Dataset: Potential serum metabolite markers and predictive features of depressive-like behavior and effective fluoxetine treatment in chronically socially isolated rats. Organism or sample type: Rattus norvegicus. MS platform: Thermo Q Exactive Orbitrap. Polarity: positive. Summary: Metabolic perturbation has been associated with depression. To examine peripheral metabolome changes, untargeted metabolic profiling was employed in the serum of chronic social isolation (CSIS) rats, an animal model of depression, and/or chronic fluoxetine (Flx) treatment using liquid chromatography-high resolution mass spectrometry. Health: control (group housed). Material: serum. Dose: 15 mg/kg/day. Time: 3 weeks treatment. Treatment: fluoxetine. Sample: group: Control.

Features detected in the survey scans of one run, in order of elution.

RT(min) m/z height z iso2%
0.94 128.0618 4.8e5 - -
0.94 872.7655 4.6e5 1 -
0.94 175.1478 4.4e5 - -
0.94 277.2155 4.3e5 - -
0.94 133.1010 4.3e5 - -
0.94 279.2312 4.2e5 - -
0.94 143.0853 4.0e5 - -
0.94 145.1010 3.9e5 - -
0.94 121.1010 3.9e5 - -
0.94 161.0959 3.9e5 - -
0.94 351.2157 3.8e5 - -
0.94 233.1532 3.7e5 - -
0.94 149.1322 3.7e5 - -
0.94 337.2365 3.3e5 - -
0.94 141.0696 2.9e5 - -
0.94 151.1115 2.9e5 - -
0.94 203.1062 2.7e5 - -
0.94 151.0752 2.6e5 - -
0.94 135.0803 2.6e5 - -
0.94 152.0704 2.6e5 - -
0.94 123.1166 2.5e5 - -
0.94 193.1585 2.5e5 - -
0.94 205.1218 2.3e5 - -
0.94 181.1220 2.3e5 - -
0.94 217.1219 2.3e5 - -
0.94 201.1270 2.3e5 - -
0.94 219.1375 2.3e5 - -
0.94 898.7811 2.3e5 1 -
0.94 83.0488 2.2e5 - -
0.94 159.1166 2.1e5 - -
0.94 132.0806 2.1e5 - -
0.94 195.1013 2.1e5 - -
0.94 217.1583 2.0e5 - -
0.94 351.2522 2.0e5 - -
0.94 121.0646 1.9e5 - -
0.94 107.0854 1.9e5 - -
0.94 109.1010 1.8e5 - -
0.94 846.7496 1.7e5 1 -
0.94 275.2000 1.7e5 - -
0.94 349.2003 1.6e5 - -
